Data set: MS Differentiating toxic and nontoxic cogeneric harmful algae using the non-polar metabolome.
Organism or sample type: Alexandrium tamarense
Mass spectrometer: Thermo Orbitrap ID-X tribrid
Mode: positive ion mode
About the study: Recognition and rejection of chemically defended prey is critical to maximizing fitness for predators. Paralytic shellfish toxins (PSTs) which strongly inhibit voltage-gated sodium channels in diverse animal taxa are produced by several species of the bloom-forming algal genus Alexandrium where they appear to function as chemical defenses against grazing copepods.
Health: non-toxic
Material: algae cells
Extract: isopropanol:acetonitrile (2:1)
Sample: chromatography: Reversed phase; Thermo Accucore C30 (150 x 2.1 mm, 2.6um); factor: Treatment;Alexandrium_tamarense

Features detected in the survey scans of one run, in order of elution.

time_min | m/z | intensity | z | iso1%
4.55 | 918.604 | 3.6e5 | - | -
4.55 | 1364.064 | 3.6e5 | - | -
4.55 | 848.588 | 6.5e5 | 1 | 56
4.55 | 1463.092 | 5.9e5 | 1 | 87
4.55 | 674.516 | 3.3e5 | - | -
4.56 | 703.452 | 5.9e5 | 1 | 44
4.56 | 1242.985 | 4.3e5 | 1 | 102
4.56 | 790.559 | 3.2e5 | 1 | 40
4.57 | 660.577 | 3.8e5 | 1 | 64
4.59 | 921.574 | 4.2e5 | - | -
4.60 | 756.599 | 4.4e5 | 1 | 77
4.60 | 847.895 | 3.1e5 | - | -
4.61 | 610.184 | 1.0e6 | 1 | 33
4.61 | 717.651 | 3.6e5 | 1 | 53
4.62 | 436.342 | 1.4e6 | - | -
4.62 | 511.556 | 1.2e6 | 1 | 45
4.62 | 774.609 | 1.1e6 | 1 | 48
4.62 | 525.572 | 6.4e5 | 1 | 33
4.62 | 644.525 | 5.3e5 | 1 | 41
4.62 | 469.509 | 5.2e5 | - | -
4.62 | 1273.956 | 4.0e5 | 1 | 70
4.63 | 661.480 | 1.8e6 | 1 | 44
4.63 | 780.635 | 1.6e6 | 1 | 50
4.63 | 754.619 | 1.4e6 | 1 | 52
4.64 | 684.556 | 1.4e6 | 1 | 43
4.65 | 756.556 | 2.5e6 | 1 | 48
4.65 | 784.588 | 8.1e5 | 1 | 53
4.65 | 761.512 | 6.9e5 | 1 | 48
4.65 | 797.589 | 5.5e5 | 1 | 53
4.65 | 1134.640 | 3.8e5 | 1 | 98
4.67 | 632.525 | 1.8e6 | 1 | 45
4.67 | 637.480 | 7.3e5 | 1 | 39
4.67 | 760.588 | 2.5e6 | 1 | 58
4.67 | 737.512 | 2.4e6 | 1 | 50
4.67 | 450.467 | 1.7e6 | 1 | 33
4.67 | 537.572 | 4.5e5 | 1 | 34
4.67 | 759.567 | 4.5e5 | 1 | 39
4.67 | 806.614 | 3.9e5 | 1 | 54
4.68 | 492.405 | 6.5e5 | 1 | 37
4.68 | 437.345 | 3.8e5 | - | -
4.69 | 648.568 | 3.2e5 | 1 | 38
4.70 | 649.588 | 2.6e6 | 1 | 47
4.70 | 691.635 | 1.4e6 | 1 | 45
4.70 | 691.599 | 5.3e5 | 1 | 54
4.70 | 694.619 | 3.6e5 | 1 | 44
4.71 | 705.651 | 8.6e5 | 1 | 46
4.71 | 1230.035 | 5.4e5 | 1 | 110
4.71 | 1208.053 | 4.4e5 | 1 | 91
4.71 | 568.509 | 3.4e5 | 1 | 30
4.72 | 1138.956 | 1.5e6 | 1 | 82
4.72 | 1076.635 | 7.1e5 | 1 | 68
4.73 | 1047.878 | 2.6e6 | 1 | 70
4.73 | 530.478 | 7.2e5 | 1 | 36
4.73 | 413.266 | 5.6e5 | 1 | 30
4.74 | 495.441 | 4.0e5 | 1 | 38
4.74 | 1028.755 | 3.8e5 | 1 | 81
4.74 | 958.677 | 3.3e5 | 1 | 82
4.75 | 987.904 | 8.4e5 | 1 | 66
4.75 | 1027.654 | 6.9e5 | 1 | 70
4.75 | 780.575 | 6.6e5 | 1 | 41
4.75 | 1057.000 | 4.9e5 | 1 | 47
4.76 | 475.460 | 1.9e6 | 1 | 32
4.76 | 556.605 | 1.0e6 | - | -
4.76 | 775.692 | 3.7e5 | 1 | 51
4.77 | 526.567 | 1.2e6 | 1 | 41
4.77 | 843.755 | 1.2e6 | 1 | 67
4.77 | 993.053 | 9.9e5 | 1 | 73
4.77 | 786.600 | 5.2e5 | - | -
4.77 | 927.930 | 3.8e5 | - | -
4.77 | 1123.909 | 3.7e5 | 1 | 86
4.78 | 511.531 | 5.5e5 | 1 | 43
4.78 | 568.614 | 4.0e5 | 1 | 43
4.78 | 1007.069 | 3.6e5 | - | -
4.78 | 830.651 | 3.3e5 | 1 | 57
4.79 | 880.666 | 3.0e6 | 1 | 62
4.79 | 497.515 | 1.6e6 | 1 | 24
4.79 | 1117.985 | 9.9e5 | 1 | 63
4.79 | 634.541 | 7.6e5 | 1 | 48
4.79 | 1275.972 | 6.8e5 | 1 | 110
4.79 | 1140.970 | 4.7e5 | 1 | 36
4.79 | 777.549 | 1.3e6 | 1 | 45
4.79 | 1063.935 | 9.2e5 | 1 | 80
4.79 | 589.483 | 7.0e5 | 1 | 38
4.79 | 1041.953 | 6.0e5 | 1 | 68
4.79 | 949.569 | 5.6e5 | 1 | 52
4.79 | 837.553 | 5.4e5 | 1 | 52
4.79 | 665.514 | 4.8e5 | 1 | 66
4.79 | 703.470 | 4.7e5 | 1 | 68
4.79 | 617.550 | 4.4e5 | 1 | 52
4.79 | 811.546 | 4.2e5 | 1 | 57
4.79 | 789.564 | 4.0e5 | 1 | 44
4.79 | 337.274 | 3.2e5 | - | -
4.80 | 786.601 | 1.9e6 | 1 | 45
4.80 | 1203.029 | 8.4e5 | 1 | 86
4.80 | 1199.940 | 7.8e5 | 1 | 82
4.80 | 571.472 | 4.3e5 | 1 | 35
4.81 | 566.598 | 1.0e6 | 1 | 41
4.81 | 580.614 | 6.4e5 | 1 | 44
4.81 | 1779.374 | 4.5e5 | 1 | 77
4.81 | 524.551 | 3.5e5 | - | -
4.81 | 450.467 | 3.3e5 | - | -
4.82 | 1344.987 | 8.9e5 | - | -
4.82 | 637.480 | 4.9e5 | 1 | 47
4.82 | 616.551 | 4.6e5 | - | -
4.83 | 1273.912 | 1.5e6 | 1 | 89
4.83 | 1345.991 | 1.2e6 | 1 | 39
4.83 | 1268.956 | 7.9e5 | 1 | 83
4.83 | 1349.943 | 7.6e5 | 1 | 116
4.83 | 706.496 | 6.7e5 | - | -
4.83 | 1137.907 | 3.4e5 | - | -
4.84 | 479.494 | 3.1e6 | 1 | 31
4.84 | 1141.940 | 1.7e6 | 1 | 95
4.84 | 780.597 | 1.4e6 | - | -
4.84 | 721.507 | 1.1e6 | 1 | 55
4.84 | 791.549 | 5.1e5 | - | -
4.84 | 752.661 | 4.7e5 | 1 | 39
4.84 | 1294.971 | 4.6e5 | 1 | 73
4.84 | 1383.953 | 3.2e5 | - | -
4.85 | 747.662 | 2.7e6 | 1 | 53
4.85 | 1398.989 | 2.0e6 | 1 | 100
4.85 | 722.528 | 1.3e6 | 1 | 57
4.86 | 632.525 | 3.2e6 | 1 | 47
4.86 | 1325.900 | 7.0e5 | 1 | 100
4.86 | 173.449 | 5.5e5 | - | -
4.87 | 1369.938 | 1.4e6 | - | -
4.87 | 711.522 | 1.3e6 | 1 | 13
4.87 | 792.606 | 9.9e5 | 1 | 50
4.87 | 173.448 | 7.8e5 | - | -
4.87 | 1299.927 | 7.3e5 | 1 | 88
4.87 | 607.391 | 6.6e5 | 1 | 34
4.87 | 906.682 | 5.2e5 | 1 | 79
4.87 | 1384.974 | 5.1e5 | 1 | 81
4.87 | 749.540 | 4.1e5 | - | -
4.87 | 1070.757 | 3.7e5 | - | -
4.87 | 781.600 | 3.6e5 | - | -
4.88 | 707.492 | 3.1e6 | - | -
4.88 | 808.630 | 8.9e5 | 1 | 59
4.88 | 694.496 | 6.2e5 | - | -
4.88 | 722.510 | 4.8e5 | - | -
4.90 | 763.527 | 4.1e5 | - | -
4.90 | 1075.713 | 3.7e5 | - | -
4.90 | 758.572 | 2.0e6 | 1 | 55
4.92 | 763.527 | 6.9e5 | - | -
4.92 | 565.423 | 3.4e5 | - | -
4.93 | 732.556 | 6.6e5 | 1 | 47
4.96 | 1054.771 | 3.8e5 | 1 | 74
4.97 | 870.682 | 1.6e6 | 1 | 64
4.97 | 778.559 | 6.3e5 | 1 | 40
4.98 | 582.509 | 2.8e6 | 1 | 41
4.98 | 587.465 | 2.7e6 | 1 | 37
4.98 | 1151.940 | 6.1e5 | 1 | 87
4.98 | 794.651 | 3.8e5 | 1 | 52
4.98 | 810.703 | 3.4e5 | 1 | 41
4.98 | 547.472 | 3.3e5 | 1 | 40
4.99 | 907.713 | 4.2e5 | 1 | 54
4.99 | 684.547 | 3.3e5 | - | -
5.00 | 479.493 | 2.5e6 | 1 | 33
5.00 | 826.557 | 1.0e6 | 1 | 43
5.00 | 848.539 | 4.1e5 | 1 | 44
5.01 | 566.598 | 2.0e6 | 1 | 42
5.01 | 436.342 | 1.6e6 | 1 | 28
5.01 | 580.614 | 1.3e6 | 1 | 38
5.01 | 661.480 | 1.0e6 | 1 | 52
5.01 | 492.405 | 7.8e5 | - | -
5.01 | 416.373 | 5.8e5 | 1 | 26
5.01 | 479.392 | 4.8e5 | 1 | 19
5.02 | 682.541 | 2.9e6 | 1 | 50
5.02 | 656.525 | 1.8e6 | 1 | 47
5.02 | 687.496 | 1.5e6 | 1 | 48
5.02 | 710.572 | 6.0e5 | 1 | 52
5.02 | 770.651 | 5.0e5 | 1 | 47
5.02 | 684.556 | 4.1e5 | 1 | 48
5.04 | 735.727 | 3.1e5 | 1 | 43
5.08 | 478.389 | 1.5e6 | - | -
5.08 | 706.635 | 4.2e5 | 1 | 46
5.09 | 632.525 | 2.1e6 | 1 | 44
5.09 | 637.480 | 1.4e6 | 1 | 39
5.09 | 692.619 | 6.1e5 | 1 | 50
5.09 | 588.499 | 6.1e5 | 1 | 39
5.09 | 679.598 | 5.3e5 | 1 | 45
5.10 | 393.298 | 3.4e5 | - | -
5.10 | 660.556 | 3.3e5 | 1 | 49
5.11 | 696.650 | 4.8e5 | 1 | 48
5.13 | 705.614 | 9.0e5 | 1 | 57
5.13 | 413.266 | 8.6e5 | - | -
5.14 | 1006.770 | 3.2e5 | 1 | 89
5.15 | 800.616 | 5.2e5 | 1 | 50
5.16 | 684.203 | 2.7e6 | 1 | 39
5.16 | 620.682 | 6.0e5 | 1 | 37
5.16 | 572.525 | 3.3e5 | 1 | 33
5.17 | 658.541 | 4.1e5 | 1 | 61
5.18 | 708.512 | 7.2e5 | 1 | 53
5.19 | 663.454 | 5.5e5 | 1 | 49
5.20 | 1263.737 | 5.0e5 | 1 | 82
5.20 | 784.588 | 3.3e5 | 1 | 54
5.21 | 761.677 | 1.0e6 | 1 | 54
5.21 | 763.557 | 3.9e5 | 1 | 45
5.22 | 741.575 | 1.6e6 | 1 | 54
5.22 | 764.651 | 4.7e5 | 1 | 50
5.22 | 736.620 | 3.6e5 | 1 | 39
